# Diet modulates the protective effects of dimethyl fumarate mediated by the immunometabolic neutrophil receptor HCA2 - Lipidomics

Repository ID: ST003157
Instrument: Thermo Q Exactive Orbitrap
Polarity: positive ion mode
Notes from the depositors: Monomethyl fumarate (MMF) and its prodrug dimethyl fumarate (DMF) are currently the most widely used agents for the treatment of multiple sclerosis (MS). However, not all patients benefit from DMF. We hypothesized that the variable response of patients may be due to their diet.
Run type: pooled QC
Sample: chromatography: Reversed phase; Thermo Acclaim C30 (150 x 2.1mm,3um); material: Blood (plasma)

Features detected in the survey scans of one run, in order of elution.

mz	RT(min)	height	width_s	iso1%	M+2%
585.5246	9.87	3.6e5	11	-	-
577.5195	9.87	3.1e5	11	-	-
880.5905	9.91	5.0e6	14	51	14
829.6185	9.91	3.5e6	14	43	-
822.5997	9.96	4.6e6	19	53	-
885.5466	9.96	2.8e6	11	82	-
1469.0129	9.96	2.3e6	11	92	44
863.5632	9.96	1.5e6	11	53	16
907.5289	9.96	1.4e6	11	46	-
1072.3068	9.96	1.3e6	11	104	95
1495.0260	9.96	1.2e6	11	-	-
812.5445	9.96	6.1e5	11	66	-
897.6046	9.96	3.9e5	11	-	-
1043.5033	9.96	3.2e5	14	-	-
979.5554	9.96	3.0e5	19	-	-
984.5134	9.96	2.7e5	27	-	-
535.4332	9.96	1.9e5	19	-	-
1438.0402	10.01	2.8e6	11	80	40
1197.8792	10.01	1.5e6	10	65	40
1416.0571	10.01	9.9e5	14	89	-
734.5505	10.01	8.2e5	11	-	-
804.6119	10.01	5.6e5	14	71	-
607.3395	10.01	5.1e5	13	-	-
1445.0054	10.01	3.5e5	10	-	-
670.4091	10.01	3.3e5	10	-	-
570.5468	10.05	5.0e6	14	44	8
726.4616	10.05	4.2e6	16	45	11
2005.3698	10.05	3.8e6	10	152	106
439.2027	10.05	3.4e6	10	36	-
718.5749	10.05	2.8e6	37	45	11
2010.3242	10.05	2.3e6	10	-	-
651.5355	10.05	2.2e6	13	55	-
766.5373	10.05	1.9e6	13	54	-
667.4436	10.05	1.8e6	10	44	-
1383.9517	10.05	1.5e6	13	-	-
327.0774	10.05	1.2e6	10	-	-
867.5842	10.05	1.1e6	16	70	27
753.4232	10.05	1.1e6	10	-	-
383.1399	10.05	9.5e5	10	-	-
1356.9411	10.05	8.9e5	10	77	-
736.5419	10.05	8.9e5	13	72	-
755.5302	10.05	8.2e5	10	-	-
625.5175	10.05	7.4e5	8	-	-
844.6231	10.05	7.2e5	14	34	-
694.4943	10.05	6.7e5	13	39	-
611.3854	10.05	6.5e5	13	-	-
710.5597	10.05	5.5e5	8	-	-
555.3223	10.05	5.4e5	13	-	-
872.5411	10.05	5.2e5	19	56	-
823.5167	10.05	3.1e5	13	-	-
821.4102	10.05	3.0e5	10	-	-
810.4992	10.05	2.3e5	10	-	-
767.6283	10.09	7.6e5	16	-	-
687.4946	10.09	4.5e5	14	41	-
685.3858	10.09	4.2e5	13	-	-
886.6308	10.14	5.2e5	17	65	-
682.5366	10.14	3.2e5	11	-	-
609.5238	10.14	3.2e5	18	-	-
615.5345	10.14	3.0e5	14	-	-
916.5210	10.14	2.5e5	14	-	-
704.4115	10.14	2.4e5	13	-	-
764.5582	10.18	1.2e6	16	37	-
858.5593	10.18	1.1e6	12	54	-
852.5232	10.18	2.7e5	19	-	-
1435.0322	10.18	2.1e5	16	-	-
724.5296	10.24	2.6e6	14	-	-
862.5545	10.24	2.4e6	16	-	-
884.5753	10.24	9.7e5	17	43	-
561.4494	10.24	5.9e5	16	-	-
930.5435	10.24	5.8e5	16	-	-
879.5429	10.24	4.4e5	16	-	-
769.5000	10.24	1.8e5	13	-	-
1552.1674	10.29	7.6e5	14	94	68
943.5476	10.29	7.4e5	10	-	-
888.5678	10.29	7.2e5	20	89	-
1078.5184	10.29	5.6e5	14	-	-
864.5243	10.29	5.4e5	14	-	-
1582.1807	10.29	4.5e5	24	86	-
1011.5314	10.29	4.2e5	23	-	-
959.5344	10.29	2.7e5	13	-	-
874.5546	10.35	5.2e6	21	54	-
822.5415	10.35	1.8e6	14	50	-
577.5195	10.35	1.3e6	18	43	-
750.5449	10.35	1.2e6	28	-	-
891.5432	10.35	1.1e6	18	55	-
1578.1832	10.35	9.9e5	21	110	52
810.5383	10.35	6.6e5	18	-	-
740.5576	10.35	5.0e5	33	-	-
968.5588	10.35	4.1e5	43	-	-
1036.5464	10.35	3.2e5	14	-	-
1203.8631	10.35	3.0e5	18	-	-
869.6497	10.35	2.7e5	14	-	-
890.5394	10.35	2.4e5	17	-	-
1640.1591	10.42	4.4e6	14	-	-
872.5556	10.42	3.5e6	14	-	-
1620.1851	10.42	3.3e6	14	37	13
1642.1699	10.42	3.0e6	14	51	-
1644.1932	10.42	2.9e6	14	100	-
900.5697	10.42	2.5e6	24	48	16
906.6053	10.42	1.7e6	14	54	-
882.5963	10.42	1.4e6	14	44	-
821.5840	10.42	7.8e5	23	-	-
810.6800	10.42	6.6e5	18	-	-
810.5221	10.42	6.5e5	18	-	-
1607.1860	10.42	6.4e5	14	-	-
1603.1831	10.42	6.3e5	14	107	-
915.5461	10.42	5.6e5	14	-	-
814.6102	10.42	4.8e5	24	-	-
629.5493	10.48	4.3e6	17	47	-
1590.1424	10.48	3.3e6	17	104	-
1666.1744	10.48	2.8e6	14	-	-
941.5588	10.48	2.0e6	14	-	-
653.5504	10.48	1.6e6	24	-	-
992.5591	10.48	1.4e6	18	-	-
1224.3674	10.48	1.0e6	11	85	-
833.6503	10.48	9.1e5	14	-	-
911.5629	10.48	8.3e5	14	64	-
1600.1646	10.48	7.2e5	14	99	-
792.5879	10.53	4.2e6	17	-	-
820.6200	10.53	4.2e6	21	-	-
824.5396	10.53	3.3e6	10	52	-
848.5372	10.53	2.7e6	21	45	-
550.6279	10.53	2.4e6	13	-	-
757.6209	10.53	1.6e6	10	-	-
1684.1450	10.53	1.1e6	13	97	-
1540.1286	10.53	9.8e5	20	-	-
1659.1344	10.53	8.6e5	14	-	-
1236.3688	10.53	8.4e5	14	163	-
771.6072	10.59	4.8e6	17	-	-
1608.1167	10.59	2.4e6	14	93	-
826.5578	10.59	2.0e6	14	-	-
867.5422	10.59	1.9e6	17	-	-
1199.3625	10.59	1.8e6	17	162	-
1632.1189	10.59	1.1e6	20	-	-
1587.1355	10.64	4.5e6	14	58	42
1149.8481	10.64	2.6e6	14	-	-
1566.1419	10.64	2.4e6	24	98	-
1579.1464	10.64	2.2e6	14	107	-
1564.1357	10.64	1.1e6	18	-	-
819.6336	10.64	9.6e5	17	-	-
1504.1664	10.64	8.7e5	14	-	-
1528.1616	10.64	6.6e5	24	-	-
822.5986	10.70	5.2e6	21	49	22
798.5413	10.70	4.1e6	21	43	16
1151.3630	10.70	4.1e6	14	129	-
1196.3516	10.70	3.5e6	14	158	-
1576.1362	10.70	3.3e6	14	169	-
783.0661	10.70	3.3e6	14	-	-
771.5739	10.70	2.2e6	14	96	-
1990.4210	10.70	2.2e6	14	44	-
1585.1261	10.70	2.1e6	17	-	-
1585.6340	10.70	2.0e6	14	205	-
1934.9346	10.70	1.9e6	14	203	-
1230.3457	10.70	1.8e6	18	124	-
1948.4448	10.70	1.8e6	14	-	-
2370.7117	10.70	1.6e6	14	-	-
723.4941	10.70	1.5e6	21	-	-
1541.1335	10.70	1.2e6	20	-	-
1990.9250	10.70	1.1e6	14	81	-
1572.6287	10.70	1.1e6	14	-	-
1597.6360	10.70	1.0e6	14	-	-
1937.9537	10.70	1.0e6	14	-	-
1967.4348	10.70	9.1e5	14	70	-
1191.8359	10.70	8.3e5	14	-	-
761.1432	10.70	8.1e5	14	-	-
1555.1485	10.76	3.4e6	14	193	-
1589.6426	10.76	2.7e6	11	-	-
1610.6340	10.76	2.1e6	14	-	-
918.5419	10.76	1.5e6	20	56	-
1968.9316	10.76	1.4e6	14	-	-
1205.3476	10.76	1.3e6	14	-	-
1678.1164	10.76	1.2e6	14	114	84
1265.3427	10.76	1.1e6	15	-	-
1198.3573	10.76	9.9e5	14	-	-
1574.6357	10.76	6.8e5	14	-	-
1187.3646	10.82	3.8e6	18	108	-
1581.1618	10.82	3.7e6	11	64	-
876.5688	10.82	3.3e6	14	-	-
1568.6594	10.82	3.1e6	18	-	-
783.6372	10.82	3.0e6	13	60	-
1562.1391	10.82	1.8e6	15	-	-
1623.6431	10.82	1.1e6	18	134	-
1605.6674	10.88	3.6e6	12	129	-
819.5832	10.88	3.0e6	16	66	101
1200.3683	10.88	2.8e6	16	104	-
1592.6624	10.88	2.7e6	12	103	-
1660.1503	10.88	2.6e6	30	101	-
1613.1498	10.88	2.5e6	26	62	-
1627.1599	10.88	2.1e6	9	-	-
1985.4474	10.88	1.6e6	20	-	-
1246.3608	10.88	1.5e6	16	120	-
1634.1276	10.88	1.2e6	27	151	-
802.5595	10.88	1.2e6	12	-	-
1602.1678	10.88	9.5e5	44	-	-
1277.8550	10.88	6.5e5	20	-	-
2429.7766	10.93	4.6e6	8	68	-
795.6105	10.93	3.9e6	19	-	-
2454.7718	10.93	3.7e6	13	46	-
1630.1738	10.93	3.6e6	13	167	-
2441.2702	10.93	3.3e6	8	-	-
2056.4547	10.93	3.1e6	8	92	-
2427.2572	10.93	3.1e6	19	208	-
757.6244	10.93	3.1e6	16	46	-
2012.4765	10.93	3.0e6	8	-	-
2416.7697	10.93	2.9e6	8	-	-
2012.9811	10.93	2.7e6	8	-	-
2056.9607	10.93	2.4e6	13	100	-
2417.2622	10.93	2.0e6	8	-	-
2034.9583	10.93	1.8e6	8	272	-
1664.6712	10.93	1.6e6	13	124	-
1648.6568	10.93	1.4e6	16	82	-
2078.4607	10.93	1.4e6	13	-	-
1651.1598	10.93	1.4e6	13	136	-
2078.9629	10.93	1.4e6	8	-	-
1639.1583	10.93	1.1e6	19	-	-
2045.9581	10.93	8.8e5	19	-	-
810.7034	10.98	5.0e6	15	42	-
2451.7670	10.98	4.0e6	13	228	-
2452.2628	10.98	3.5e6	13	257	-
1676.6692	10.98	3.3e6	13	122	-
2046.9734	10.98	2.9e6	13	272	-
2081.4619	10.98	2.7e6	13	161	-
815.6137	10.98	2.0e6	13	-	-
2070.9616	10.98	1.8e6	13	-	-
2070.4693	10.98	1.7e6	15	-	-
1685.1600	10.98	1.5e6	13	109	-
1673.1574	10.98	1.1e6	13	-	-
1658.1312	10.98	1.1e6	40	-	-
2090.4569	10.98	1.0e6	13	-	-
1649.1537	10.98	9.7e5	33	121	-
1671.6587	10.98	9.4e5	12	153	-
2064.9581	10.98	9.2e5	13	-	-
1267.8647	10.98	8.2e5	12	-	-
1215.8935	10.98	7.7e5	38	-	-
1728.1463	10.98	7.7e5	15	-	-
820.6195	11.02	4.8e6	19	50	-
1710.1628	11.02	4.4e6	15	122	71
848.5537	11.02	3.6e6	19	51	-
833.0810	11.02	3.3e6	15	27	-
1271.3753	11.02	2.8e6	15	113	-
1668.1829	11.02	1.4e6	15	-	-
869.6459	11.02	1.2e6	15	-	-
1699.1662	11.09	2.8e6	13	108	-
917.5611	11.09	2.4e6	15	-	-
968.5569	11.09	2.0e6	15	-	-
859.6036	11.09	1.5e6	19	-	-
1687.1676	11.14	3.1e6	14	61	-
796.6177	11.14	2.4e6	27	-	-
1247.8728	11.14	2.0e6	30	-	-
890.5870	11.14	1.9e6	32	-	-
2012.4760	11.19	3.4e6	11	-	-
1675.1668	11.19	3.0e6	17	107	-
815.6293	11.19	2.6e6	14	-	-
1697.1545	11.19	1.8e6	14	86	-
1188.8772	11.19	1.5e6	23	-	-
1640.6683	11.19	1.4e6	39	153	-
1659.1535	11.19	1.3e6	33	-	-
2008.9648	11.19	1.0e6	24	-	-
1657.6590	11.19	7.4e5	17	-	-
2775.0696	11.25	3.8e6	8	-	-
2394.7726	11.25	3.7e6	11	-	-
2359.2940	11.25	3.3e6	11	178	-
1998.9741	11.25	2.9e6	18	219	-
2391.7593	11.25	2.7e6	11	173	-
1964.9929	11.25	2.5e6	11	206	-
2033.9652	11.25	2.4e6	14	125	-
2403.7630	11.25	2.3e6	14	170	-
1573.4111	11.25	2.3e6	11	-	-
2368.7701	11.25	2.1e6	11	246	-
1979.4853	11.25	2.1e6	11	-	-
2426.7594	11.25	2.1e6	14	-	-
1975.4704	11.25	2.1e6	8	251	-
2384.7787	11.25	2.0e6	11	-	-
2775.5740	11.25	1.9e6	11	-	-
1974.9685	11.25	1.8e6	11	-	-
2055.4543	11.25	1.8e6	17	-	-
786.0139	11.25	1.3e6	17	-	-
748.5868	11.25	1.3e6	11	-	-
393.0427	11.25	1.2e6	11	-	-
1603.1688	11.25	1.2e6	17	-	-
1991.4811	11.25	1.1e6	14	-	-
1582.6735	11.25	1.0e6	14	-	-
393.2937	11.25	9.5e5	11	-	-
786.4827	11.28	4.9e6	20	45	-
1628.1674	11.28	4.0e6	20	150	-
1599.6518	11.28	3.4e6	11	72	-
2020.9685	11.28	3.4e6	14	211	-
797.5929	11.28	3.2e6	23	113	-
2448.7562	11.28	2.7e6	14	84	-
1572.9843	11.28	2.3e6	11	-	-
2118.9116	11.28	1.9e6	11	-	-
2423.7643	11.28	1.8e6	17	-	-
2017.9547	11.28	1.7e6	14	-	-
2018.4672	11.28	1.5e6	11	-	-
1636.6681	11.28	1.5e6	17	159	-
749.5060	11.28	1.5e6	25	-	-
2413.7558	11.28	1.4e6	11	188	-
786.7844	11.28	1.4e6	17	-	-
1240.3508	11.28	1.1e6	13	-	-
1581.1693	11.28	9.9e5	24	-	-
2042.9646	11.28	9.8e5	27	-	-
1189.3801	11.28	9.3e5	20	-	-
786.7411	11.32	2.6e6	17	-	-
2029.4553	11.32	1.9e6	14	148	-
2055.9675	11.32	1.6e6	17	-	-
1244.3708	11.32	1.6e6	17	79	-
1623.6598	11.32	1.5e6	17	120	-
2016.4499	11.32	1.4e6	14	-	-
1634.1585	11.32	1.2e6	24	93	88
537.5348	11.32	9.5e5	12	-	-
1131.6013	11.32	6.7e5	16	-	-
1554.1458	11.38	4.9e6	9	89	50
818.6028	11.38	3.8e6	17	46	-
1235.3745	11.38	3.6e6	23	165	-
809.0850	11.38	3.4e6	25	31	-
1662.6665	11.38	2.1e6	20	75	-
1303.3592	11.38	1.2e6	12	77	-
1270.8656	11.38	1.1e6	12	-	-
1631.1539	11.38	1.1e6	9	-	-
1147.3263	11.38	9.7e5	9	98	-
1232.3612	11.38	6.5e5	12	-	-
824.5560	11.43	4.5e6	27	50	-
627.5341	11.43	3.5e6	12	45	-
637.5545	11.43	1.9e6	16	40	-
1576.1167	11.43	1.3e6	9	116	-
1269.3633	11.43	1.3e6	25	188	-
1730.1496	11.43	1.1e6	23	118	-
1645.1626	11.43	1.1e6	12	-	-
1680.1596	11.43	9.1e5	20	-	-
1674.1581	11.43	8.8e5	9	-	-
1188.3742	11.43	8.3e5	9	-	-
1278.8631	11.43	7.3e5	11	-	-
806.5683	11.43	7.0e5	59	-	-
836.5784	11.43	6.7e5	11	-	-
1264.3519	11.43	6.5e5	9	-	-
1337.8572	11.43	6.0e5	11	-	-
1230.3628	11.43	5.9e5	12	183	-
605.5505	11.47	3.0e6	11	45	-
944.5582	11.47	2.9e6	23	45	15
893.5611	11.47	2.7e6	25	53	-
799.6056	11.47	1.6e6	18	-	-
866.5396	11.47	1.4e6	21	54	40
845.6492	11.47	1.2e6	30	53	-
853.6109	11.47	7.9e5	11	-	-
1468.8888	11.47	6.5e5	8	-	-
624.2357	11.47	6.2e5	8	-	-
887.5668	11.47	5.3e5	8	-	-
810.6591	11.52	1.3e6	12	-	-
900.5721	11.52	9.3e5	22	-	-
1640.1218	11.52	6.4e5	10	98	-
361.2732	11.52	4.5e5	10	16	-
1176.5752	11.52	2.9e5	11	-	-
756.5555	11.52	2.5e5	37	-	-
1491.8745	11.52	2.5e5	11	-	-
1012.5453	11.56	1.4e6	18	68	18
827.5897	11.56	1.1e6	11	50	-
832.5469	11.56	1.0e6	11	46	-
850.5523	11.56	6.3e5	16	52	-
831.6380	11.56	6.3e5	15	43	-
611.5418	11.56	6.1e5	11	-	-
612.5416	11.56	4.3e5	10	-	-
1094.5483	11.56	2.6e5	15	57	-
517.4625	11.56	2.1e5	10	-	-
542.2871	11.56	2.0e5	11	-	-
639.4968	11.56	1.4e5	13	-	-
990.5523	11.56	1.3e5	13	-	-
848.6170	11.59	3.2e6	17	54	17
1080.5334	11.59	8.0e5	21	59	-
854.5328	11.59	5.2e5	10	54	-
961.5517	11.59	4.7e5	21	57	-
870.5974	11.59	4.7e5	18	62	-
1148.5251	11.59	4.0e5	18	77	-
934.5299	11.59	3.8e5	33	-	-
1517.9427	11.59	2.8e5	11	83	-
1216.5072	11.59	2.2e5	11	-	-
1501.9190	11.59	2.0e5	9	-	-
567.4383	11.59	1.6e5	10	-	-
830.5698	11.59	1.4e5	11	-	-
951.5164	11.59	1.4e5	11	-	-
901.5774	11.63	5.1e5	25	-	-
1165.5126	11.63	2.3e5	11	-	-
804.5510	11.63	2.2e5	44	-	-
1097.5256	11.63	2.1e5	13	-	-
1002.5153	11.63	2.0e5	19	72	-
1522.8947	11.63	2.0e5	9	-	-
968.5563	11.63	1.8e5	9	-	-
870.6620	11.65	3.8e5	23	-	-
1029.5363	11.65	2.9e5	29	56	-
665.5144	11.65	1.7e5	9	-	-
1552.1288	11.68	1.8e5	7	-	-
643.4903	11.68	1.6e5	6	-	-
663.4984	11.68	1.3e5	11	-	-
824.6151	11.70	3.3e6	20	55	15
718.5751	11.70	2.4e6	20	45	-
748.5865	11.70	1.9e6	20	49	13
835.6665	11.70	8.8e5	12	-	-
745.6236	11.70	6.4e5	19	54	-
740.5560	11.70	5.3e5	17	41	-
1530.1479	11.70	3.5e5	9	83	52
857.6496	11.70	2.8e5	8	-	-
